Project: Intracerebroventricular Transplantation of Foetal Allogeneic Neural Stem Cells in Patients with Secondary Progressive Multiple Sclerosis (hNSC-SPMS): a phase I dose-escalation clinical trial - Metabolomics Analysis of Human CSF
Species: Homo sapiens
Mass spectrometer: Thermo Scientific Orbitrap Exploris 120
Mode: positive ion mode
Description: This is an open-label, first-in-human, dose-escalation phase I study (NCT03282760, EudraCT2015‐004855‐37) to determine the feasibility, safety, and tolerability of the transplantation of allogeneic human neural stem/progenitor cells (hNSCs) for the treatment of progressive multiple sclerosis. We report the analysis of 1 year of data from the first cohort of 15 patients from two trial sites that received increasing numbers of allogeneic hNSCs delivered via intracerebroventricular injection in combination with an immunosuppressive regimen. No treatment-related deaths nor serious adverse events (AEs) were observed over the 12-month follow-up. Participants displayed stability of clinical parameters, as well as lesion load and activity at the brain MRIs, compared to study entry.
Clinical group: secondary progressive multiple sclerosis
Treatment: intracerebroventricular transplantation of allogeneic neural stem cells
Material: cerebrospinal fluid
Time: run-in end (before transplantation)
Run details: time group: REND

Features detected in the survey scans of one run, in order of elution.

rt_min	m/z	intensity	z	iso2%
1.80	259.1152	3.0e5	-	-
1.80	199.0941	2.6e5	-	-
1.80	178.1121	1.3e5	-	-
1.80	110.5219	1.2e5	-	-
1.80	744.5895	8.7e4	-	-
1.81	835.9192	8.3e5	-	-
1.81	835.8570	7.8e5	1	-
1.81	891.5809	7.6e5	-	-
1.81	835.9823	7.4e5	-	-
1.81	955.2642	7.2e5	1	-
1.81	955.1929	7.2e5	-	-
1.81	891.7807	7.2e5	1	30
1.81	891.5133	7.0e5	1	-
1.81	786.8069	6.7e5	-	-
1.81	955.1214	6.6e5	-	-
1.81	835.7947	6.6e5	1	-
1.81	891.6470	6.4e5	-	-
1.81	890.5133	5.8e5	-	-
1.81	955.0500	5.7e5	-	-
1.81	955.3353	5.4e5	-	-
1.81	834.9831	5.1e5	-	-
1.81	786.7481	5.0e5	-	-
1.81	834.9194	4.9e5	-	-
1.81	891.3802	4.5e5	3	-
1.81	836.1070	4.4e5	-	-
1.81	834.8576	4.1e5	-	-
1.81	953.9061	3.9e5	1	-
1.81	954.1212	3.7e5	-	-
1.81	955.4786	3.5e5	-	-
1.81	835.6690	3.5e5	-	-
1.81	834.7957	3.3e5	-	-
1.81	955.5495	3.2e5	1	-
1.81	954.1925	2.8e5	-	-
1.81	954.2647	2.8e5	-	-
1.81	743.0957	2.8e5	-	-
1.81	891.9142	2.4e5	-	-
1.81	836.7310	2.4e5	-	-
1.81	834.7329	2.4e5	-	-
1.81	954.4067	2.1e5	2	-
1.81	743.3173	1.4e5	-	-
1.81	954.8372	1.3e5	-	-
1.81	787.5702	1.1e5	-	-
1.81	890.9155	4.9e4	-	-
1.81	275.1466	4.5e5	-	-
1.81	786.8662	3.7e5	-	-
1.81	786.6298	2.3e5	-	-
1.81	253.1646	2.0e5	-	-
1.81	956.4077	2.0e5	-	-
1.81	838.1076	1.1e5	-	-
1.81	957.4771	8.0e4	-	-
1.81	957.6202	6.5e4	-	-
1.82	893.8462	1.0e5	-	-
1.82	353.6489	9.8e4	-	-
1.82	838.1683	6.7e4	-	-
1.82	958.5499	7.2e4	-	-
1.83	289.1258	4.3e5	-	-
1.83	243.1203	3.9e5	-	-
1.83	114.0915	3.8e5	-	-
1.83	319.1728	3.1e5	-	-
1.83	201.1104	9.9e4	-	-
1.83	829.6976	9.1e4	-	-
1.83	197.1285	6.8e5	-	-
1.83	358.2437	5.6e5	-	-
1.83	303.1414	1.7e5	-	-
1.83	737.6201	1.4e5	-	-
1.83	737.7325	9.4e4	-	-
1.83	756.4969	8.7e4	-	-
1.83	829.9477	7.3e4	-	-
1.83	127.0755	7.1e4	-	-
1.84	158.1176	7.0e5	-	-
1.84	102.0341	4.1e5	-	-
1.84	347.1676	1.2e5	-	-
1.84	737.8438	9.1e4	-	-
1.84	664.0595	8.8e4	-	-
1.84	239.1755	7.1e4	-	-
1.84	245.1360	8.6e5	-	-
1.84	170.1176	7.3e5	-	-
1.84	223.1540	6.4e5	-	-
1.84	213.1097	3.2e5	-	-
1.84	115.0756	2.6e5	-	-
1.84	171.1380	2.4e5	-	-
1.84	199.9879	1.6e5	-	-
1.84	459.2567	1.6e5	-	-
1.84	223.0940	1.5e5	-	-
1.84	101.0600	1.4e5	-	-
1.84	113.0169	1.4e5	-	-
1.84	183.1016	1.1e5	-	-
1.84	171.9930	1.1e5	-	-
1.84	836.0733	8.9e4	-	-
1.84	342.2123	8.1e4	-	-
1.84	112.5193	6.2e4	-	-
1.84	289.1622	8.4e5	-	-
1.84	385.2197	5.6e5	-	-
1.84	259.1152	4.2e5	-	-
1.84	363.2378	4.2e5	-	-
1.84	313.2738	3.5e5	1	-
1.84	269.1723	2.9e5	-	-
1.84	252.1570	2.7e5	-	-
1.84	257.0994	2.5e5	-	-
1.84	110.5218	2.4e5	-	-
1.84	190.9794	1.5e5	-	-
1.84	139.0755	1.5e5	-	-
1.84	169.0841	1.4e5	-	-
1.84	89.0084	1.2e5	-	-
1.84	253.1408	1.2e5	-	-
1.84	255.1565	1.1e5	-	-
1.84	416.2495	1.1e5	-	-
1.84	238.1412	9.7e4	-	-
1.84	239.1251	7.6e4	-	-
1.84	200.9724	6.8e4	-	-
1.84	281.2475	6.2e4	-	-
1.85	213.1418	6.1e5	-	-
1.85	259.1515	4.6e5	-	-
1.85	268.1755	3.5e5	-	-
1.85	255.2319	1.7e5	-	-
1.85	115.9643	1.6e5	-	-
1.85	287.1464	1.3e5	-	-
1.85	141.0911	1.2e5	-	-
1.85	283.1877	1.2e5	-	-
1.85	121.0649	1.2e5	-	-
1.85	181.0720	1.2e5	-	-
1.85	267.1201	1.1e5	-	-
1.85	253.2162	1.1e5	-	-
1.85	169.0856	1.1e5	-	-
1.85	113.0963	9.9e4	-	-
1.85	255.1199	9.8e4	-	-
1.85	157.0859	8.6e4	-	-
1.85	295.1152	7.8e4	-	-
1.85	143.0340	7.6e4	-	-
1.85	272.2301	5.8e4	-	-
1.85	136.0618	5.6e4	-	-
1.85	281.1359	5.5e4	-	-
1.85	448.2907	5.5e4	-	-
1.85	145.0496	4.3e5	-	-
1.85	94.0452	2.9e5	-	-
1.85	95.0606	2.6e5	-	-
1.85	160.0788	1.8e5	-	-
1.85	102.0916	1.6e5	-	-
1.85	156.9906	1.4e5	-	-
1.85	90.0084	1.2e5	-	-
1.85	77.9988	1.2e5	-	-
1.85	283.2632	1.1e5	-	-
1.85	269.1379	7.8e4	-	-
1.85	149.9529	7.6e4	-	-
1.85	237.2213	5.7e4	-	-
1.85	115.0391	5.7e4	-	-
1.85	117.9597	4.9e4	-	-
1.86	317.1571	1.9e5	-	-
1.86	345.2272	1.7e5	-	-
1.86	144.0656	1.5e5	-	-
1.86	362.2537	1.3e5	-	-
1.86	185.0794	1.2e5	-	-
1.86	237.1096	1.1e5	-	-
1.86	152.0473	8.4e4	-	-
1.86	187.0965	6.8e4	-	-
1.86	209.0784	5.7e4	-	-
1.86	235.0708	4.4e5	-	-
1.86	257.1681	1.7e5	-	-
1.86	195.0991	8.4e4	-	-
1.86	283.1149	7.0e4	-	-
1.86	297.1308	5.9e4	-	-
1.87	111.5193	4.0e5	-	-
1.87	301.1160	4.0e5	-	-
1.87	332.2877	1.6e5	-	-
1.87	110.0602	1.1e5	-	-
1.87	157.9885	8.4e4	-	-
1.87	253.1045	7.5e4	-	-
1.87	99.0124	7.4e4	-	-
1.87	99.0139	2.9e5	-	-
1.87	243.1202	2.8e5	-	-
1.87	321.1309	2.2e5	-	-
1.87	123.0806	2.0e5	-	-
1.87	128.0707	1.1e5	-	-
1.87	158.9861	7.3e4	-	-
1.87	411.0938	6.9e4	-	-
1.88	149.1173	7.2e5	-	-
1.88	301.1256	2.1e5	-	-
1.88	209.1285	1.8e5	-	-
1.88	236.1257	1.8e5	-	-
1.88	221.0784	1.5e5	-	-
1.88	209.1147	1.3e5	-	-
1.88	405.2385	1.2e5	-	-
1.88	126.0551	9.7e4	-	-
1.88	169.0859	9.2e4	-	-
1.88	214.1437	8.9e4	-	-
1.88	143.1067	7.4e4	-	-
1.88	193.1222	5.1e4	-	-
1.88	129.0548	4.7e4	-	-
1.88	212.1257	6.1e5	-	-
1.88	217.1911	2.3e5	-	-
1.88	197.1284	2.3e5	-	-
1.88	251.1252	1.7e5	-	-
1.88	170.0964	1.6e5	-	-
1.88	124.0395	9.2e4	-	-
1.88	112.5197	8.3e4	-	-
1.88	192.9763	8.0e4	-	-
1.88	95.0857	7.2e4	-	-
1.88	87.0041	6.4e4	-	-
1.88	166.0863	5.7e4	-	-
1.88	125.0962	5.7e4	-	-
